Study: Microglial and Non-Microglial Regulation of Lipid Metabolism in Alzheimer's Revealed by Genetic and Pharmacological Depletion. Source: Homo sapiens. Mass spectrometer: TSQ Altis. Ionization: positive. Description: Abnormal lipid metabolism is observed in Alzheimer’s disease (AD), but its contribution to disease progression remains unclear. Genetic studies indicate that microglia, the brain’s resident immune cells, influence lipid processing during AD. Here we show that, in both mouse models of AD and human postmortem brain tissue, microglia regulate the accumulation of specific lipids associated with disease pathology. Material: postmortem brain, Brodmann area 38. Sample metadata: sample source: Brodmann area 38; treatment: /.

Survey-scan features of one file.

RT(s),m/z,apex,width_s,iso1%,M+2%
18,546.6,2.2e5,7,-,-
18,924.2,2.0e5,8,-,-
19,991.0,2.8e5,37,-,-
19,586.0,2.6e5,7,-,-
19,928.2,2.4e5,15,-,-
19,890.9,2.3e5,13,-,-
19,985.7,2.1e5,14,-,-
19,708.0,2.0e5,10,-,-
19,942.9,2.0e5,15,-,-
20,550.1,2.7e5,22,-,-
20,522.2,2.3e5,19,-,-
20,997.9,2.0e5,9,-,-
21,578.5,2.4e5,55,-,-
21,880.1,2.2e5,9,-,-
21,867.3,2.0e5,13,-,-
21,883.1,1.8e5,11,-,-
22,594.0,2.7e5,6,-,-
22,864.9,2.3e5,7,-,-
22,975.8,2.3e5,6,-,-
22,542.9,1.8e5,6,-,-
22,983.9,1.6e5,8,-,-
23,964.9,2.6e5,12,-,-
23,720.2,2.5e5,10,-,-
23,584.4,2.3e5,46,-,-
23,540.7,2.3e5,20,-,-
23,985.4,2.2e5,7,-,-
23,979.7,2.0e5,19,-,-
24,556.5,2.8e5,12,-,-
24,577.5,2.8e5,13,-,-
24,637.6,2.7e5,9,-,-
24,560.9,2.6e5,7,-,-
24,579.7,2.6e5,7,-,-
24,967.4,2.4e5,13,89,-
24,915.3,2.3e5,13,-,-
24,541.9,2.2e5,19,-,-
24,510.0,2.2e5,41,-,-
24,837.4,2.2e5,8,-,-
24,869.9,2.2e5,8,-,-
24,939.6,2.1e5,26,-,-
24,957.2,1.8e5,8,-,-
25,962.4,2.7e5,10,-,-
25,559.4,2.7e5,22,-,-
25,702.5,2.6e5,23,-,-
25,966.3,2.4e5,17,-,-
25,976.2,2.3e5,11,-,-
25,895.8,2.3e5,30,-,-
25,892.0,2.3e5,19,-,-
25,644.1,2.2e5,9,-,-
25,886.8,2.0e5,28,-,-
25,918.2,2.0e5,10,-,-
25,543.7,1.5e5,7,-,-
26,886.2,2.6e5,31,-,-
26,962.1,2.5e5,9,-,-
26,925.4,2.5e5,27,78,-
26,857.2,2.2e5,13,-,-
27,858.3,2.9e5,8,-,-
27,568.6,2.2e5,8,-,-
27,994.5,1.9e5,14,84,-
28,567.7,2.5e5,17,-,-
28,972.1,2.3e5,8,-,-
29,525.9,2.6e5,24,-,-
29,912.4,2.4e5,8,-,-
29,591.9,2.4e5,6,-,-
29,994.1,2.3e5,22,-,-
29,905.5,2.3e5,11,-,-
29,969.7,2.1e5,14,-,-
29,976.8,1.8e5,19,-,-
29,933.1,1.7e5,5,-,-
29,983.0,1.7e5,12,-,-
30,529.1,2.8e5,17,-,-
30,876.3,2.6e5,12,-,-
30,989.6,2.3e5,285,-,-
30,972.4,2.1e5,9,-,-
30,885.3,2.1e5,23,-,-
30,552.3,1.9e5,9,-,-
30,891.1,1.9e5,7,-,-
30,922.1,1.7e5,7,-,-
30,863.2,1.7e5,14,-,-
31,669.9,2.8e5,9,-,-
31,852.8,2.7e5,16,-,-
31,638.0,2.6e5,16,-,-
31,998.6,2.6e5,21,-,-
31,964.3,2.4e5,9,-,-
31,967.9,2.3e5,9,-,-
31,588.7,2.1e5,6,-,-
31,555.9,2.0e5,12,-,-
32,997.0,2.9e5,10,-,-
32,873.7,2.6e5,12,-,-
32,906.0,2.6e5,305,-,-
32,867.0,2.3e5,9,-,-
32,949.3,1.8e5,9,-,-
33,607.0,2.8e5,6,-,-
33,882.0,2.5e5,26,-,-
33,929.0,2.4e5,11,-,-
33,925.0,2.0e5,6,-,-
34,887.6,2.8e5,278,-,-
34,896.7,2.8e5,17,-,-
34,643.6,2.7e5,16,-,-
34,668.9,2.5e5,6,-,-
34,969.5,2.4e5,22,-,-
34,986.6,2.3e5,287,-,-
34,831.0,2.2e5,8,-,-
34,986.0,2.2e5,10,-,-
34,540.8,1.8e5,8,-,-
35,552.9,2.7e5,42,-,-
35,974.8,2.3e5,14,-,-
35,986.3,1.9e5,11,-,-
35,908.3,1.9e5,8,-,-
36,613.7,2.7e5,10,-,-
36,550.5,2.7e5,13,-,-
36,966.8,2.6e5,9,-,-
36,604.2,2.3e5,6,-,-
36,665.8,1.9e5,8,-,-
37,824.9,2.6e5,8,-,-
37,855.0,2.6e5,9,-,-
37,867.5,2.5e5,276,-,-
37,884.0,2.5e5,7,-,-
37,866.3,2.4e5,17,-,-
37,987.2,2.3e5,10,-,-
37,655.8,2.2e5,4,-,-
38,889.1,2.7e5,7,-,-
38,586.1,2.6e5,19,-,-
38,585.1,2.6e5,34,-,-
39,978.9,2.8e5,12,-,-
39,627.4,2.6e5,13,-,-
39,985.6,2.3e5,289,-,-
39,963.7,2.3e5,43,-,-
39,898.4,2.3e5,16,-,-
39,561.5,2.1e5,18,-,-
39,965.8,2.1e5,28,-,-
39,838.0,2.0e5,10,-,-
39,507.0,1.6e5,6,-,-
40,532.3,2.4e5,23,-,-
40,555.2,2.3e5,11,-,-
40,520.1,1.6e5,21,-,-
40,965.3,1.6e5,5,-,-
41,707.1,2.8e5,10,-,-
42,868.2,2.7e5,15,-,-
42,920.9,2.7e5,23,-,-
42,869.3,2.7e5,19,-,-
42,952.1,2.6e5,13,-,-
42,936.0,2.3e5,13,-,-
42,531.4,2.2e5,5,-,-
42,536.7,1.7e5,8,-,-
43,616.1,2.8e5,30,-,-
43,925.8,2.7e5,21,-,-
43,582.1,2.5e5,18,-,-
43,964.7,2.5e5,272,-,-
43,984.7,2.4e5,297,-,-
43,588.6,2.3e5,13,-,-
43,983.6,2.2e5,23,-,-
43,584.0,2.0e5,27,-,-
44,927.9,2.8e5,268,-,-
44,883.0,2.3e5,12,-,-
44,598.2,2.3e5,7,-,-
44,873.2,2.1e5,32,-,-
45,927.3,2.5e5,11,-,-
45,557.2,2.4e5,31,-,-
45,978.3,2.1e5,32,-,-
46,716.4,2.8e5,15,-,-
46,881.1,2.5e5,6,-,-
46,657.8,2.4e5,10,-,-
46,552.3,2.2e5,15,-,-
46,518.2,2.2e5,43,-,-
46,522.2,2.0e5,12,-,-
47,619.1,2.8e5,291,-,-
47,951.7,2.7e5,6,-,-
47,649.9,2.7e5,19,-,-
47,569.7,2.7e5,25,-,-
47,991.7,2.7e5,278,-,-
47,936.4,2.6e5,7,90,-
47,560.3,1.9e5,11,-,-
48,957.4,2.8e5,9,-,-
48,905.5,2.6e5,270,-,-
48,530.4,2.5e5,29,-,-
48,608.0,2.3e5,9,-,-
48,965.6,2.1e5,7,-,-
48,858.3,2.1e5,6,-,-
48,507.0,1.8e5,13,-,-
49,563.8,2.9e5,15,-,-
49,908.5,2.8e5,21,-,-
49,574.0,2.8e5,15,-,-
49,662.8,2.8e5,265,-,-
49,604.6,2.8e5,266,-,-
49,888.6,2.8e5,290,-,-
49,980.2,2.8e5,9,-,-
49,744.3,2.8e5,18,-,-
49,892.8,2.5e5,280,-,-
49,982.0,2.2e5,8,-,-
50,571.0,2.7e5,22,-,-
50,921.5,2.6e5,271,-,-
50,580.8,2.5e5,13,-,-
50,924.5,2.5e5,329,-,-
50,582.5,2.5e5,13,-,-
50,586.9,2.4e5,13,-,-
50,531.9,1.9e5,7,-,-
50,911.0,1.8e5,4,-,-
51,612.7,2.7e5,14,-,-
51,685.0,2.7e5,4,-,-
51,567.7,2.4e5,15,-,-
